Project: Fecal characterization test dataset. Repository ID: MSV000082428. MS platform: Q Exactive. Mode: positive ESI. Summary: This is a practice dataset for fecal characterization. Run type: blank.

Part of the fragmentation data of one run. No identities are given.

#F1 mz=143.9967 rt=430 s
m/z 84.9598; 1000 / 122.0192; 269 / 120.0236; 260 / 102.9702; 241 / 97.0075; 89 / 120.9808; 83 / 121.9661; 29 / 56.9652; 23.

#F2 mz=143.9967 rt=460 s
m/z 84.9598; 1000 / 122.0191; 261 / 120.0235; 240 / 102.9702; 210 / 97.0075; 85 / 120.9807; 77 / 56.9652; 28.

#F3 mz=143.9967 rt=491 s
m/z 84.9598; 1000 / 120.0235; 287 / 122.0192; 271 / 102.9703; 219 / 97.0075; 93 / 120.9807; 85 / 56.9652; 26 / 121.9662; 23 / 78.9972; 20.

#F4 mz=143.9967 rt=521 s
m/z 84.9598; 1000 / 122.0192; 312 / 120.0235; 293 / 102.9702; 216 / 97.0076; 113 / 120.9808; 85 / 56.9652; 24 / 102.0130; 21 / 121.9663; 21.

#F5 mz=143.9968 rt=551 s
m/z 84.9598; 1000 / 122.0192; 324 / 120.0236; 286 / 102.9703; 198 / 97.0077; 100 / 120.9808; 86 / 78.9973; 25 / 56.9652; 22.

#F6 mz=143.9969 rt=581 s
m/z 84.9599; 1000 / 122.0193; 339 / 120.0237; 300 / 102.9703; 242 / 97.0077; 125 / 120.9810; 85 / 78.9973; 31 / 102.0131; 28 / 56.9652; 22 / 143.9969; 22 / 60.9580; 21.

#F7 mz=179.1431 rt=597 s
m/z 56.9653; 1000 / 97.9914; 407 / 116.0018; 330 / 179.1431; 153 / 134.0125; 92 / 119.0492; 35 / 155.9747; 29 / 72.9373; 29 / 113.9634; 28.

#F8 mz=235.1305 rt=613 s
m/z 235.1308; 1000 / 124.2574; 61 / 182.5772; 60 / 77.6315; 58 / 76.4637; 56 / 89.3871; 50 / 57.8187; 48 / 51.6344; 44.

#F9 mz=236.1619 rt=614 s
m/z 236.1618; 1000 / 90.9767; 154 / 120.1575; 76 / 195.0972; 70 / 57.0704; 64.

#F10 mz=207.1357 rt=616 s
m/z 84.9598; 1000 / 115.9640; 406 / 143.9967; 353 / 102.9701; 210 / 133.9741; 159 / 125.9864; 134 / 120.9807; 75 / 207.1353; 55 / 162.0077; 29 / 184.0011; 28 / 149.0593; 25 / 165.9909; 22.

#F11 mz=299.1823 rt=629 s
m/z 299.1828; 1000 / 282.2787; 369 / 253.1767; 106 / 253.8812; 91 / 87.9759; 68 / 82.0502; 67 / 126.0908; 58.

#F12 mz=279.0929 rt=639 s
m/z 279.0929; 1000 / 219.0582; 176 / 95.0858; 70 / 128.8264; 64 / 91.9113; 58 / 152.9186; 55 / 149.0249; 53 / 72.8797; 45.

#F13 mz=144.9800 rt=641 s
m/z 121.9661; 1000 / 62.9294; 216 / 103.9556; 103 / 144.9821; 61.

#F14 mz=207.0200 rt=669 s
m/z 115.9641; 1000 / 133.9745; 332 / 184.0013; 104 / 165.9908; 61 / 156.9903; 58 / 116.9720; 47.

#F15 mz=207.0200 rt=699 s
m/z 115.9640; 1000 / 133.9746; 344 / 184.0014; 125 / 165.9906; 77 / 116.9724; 63 / 156.9907; 49.

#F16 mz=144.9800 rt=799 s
m/z 121.9662; 1000 / 62.9295; 202 / 103.9555; 101 / 144.9821; 53.

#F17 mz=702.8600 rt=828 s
m/z 226.9516; 1000 / 158.9641; 617 / 90.9766; 572 / 362.9273; 105 / 294.9381; 21.

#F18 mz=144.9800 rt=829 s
m/z 121.9661; 1000 / 62.9294; 213 / 103.9555; 136 / 144.9821; 41.

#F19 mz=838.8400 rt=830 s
m/z 226.9515; 1000 / 158.9641; 535 / 90.9766; 441 / 362.9262; 145 / 294.9386; 69 / 430.9138; 67.

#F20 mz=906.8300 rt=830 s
m/z 226.9515; 1000 / 158.9641; 538 / 90.9766; 494 / 362.9277; 168 / 430.9135; 81 / 150.9574; 27 / 639.6288; 23 / 819.9810; 23 / 120.8345; 23 / 91.8650; 22 / 382.1505; 20.

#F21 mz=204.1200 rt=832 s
m/z 113.9637; 1000 / 131.9742; 448 / 154.9903; 106 / 72.9373; 74 / 122.0711; 48 / 112.9664; 37 / 187.0981; 36 / 163.0978; 31 / 90.9475; 25 / 130.9773; 22 / 146.0712; 20.

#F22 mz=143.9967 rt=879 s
m/z 84.9598; 1000 / 122.0192; 603 / 120.0236; 405 / 102.9703; 212 / 97.0076; 191 / 121.9662; 188 / 120.9807; 86 / 78.9971; 45 / 62.9294; 37 / 60.9581; 36 / 102.0130; 32 / 79.0180; 30 / 120.9652; 24 / 56.9654; 20.

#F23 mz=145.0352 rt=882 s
m/z 122.0192; 1000 / 121.9661; 231 / 84.9598; 147 / 97.0076; 100 / 62.9295; 50 / 102.9703; 30 / 145.0353; 25 / 103.9554; 23 / 78.9973; 22.

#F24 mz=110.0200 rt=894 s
m/z 87.0041; 1000 / 72.9375; 145 / 96.0092; 59 / 77.9989; 42.

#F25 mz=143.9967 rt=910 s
m/z 84.9598; 1000 / 120.0235; 240 / 122.0192; 223 / 102.9702; 203 / 120.9806; 91 / 97.0077; 68 / 121.9660; 29.

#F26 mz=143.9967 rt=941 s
m/z 84.9598; 1000 / 122.0192; 273 / 120.0236; 262 / 102.9702; 224 / 97.0076; 101 / 120.9807; 92 / 121.9662; 24 / 56.9652; 24.
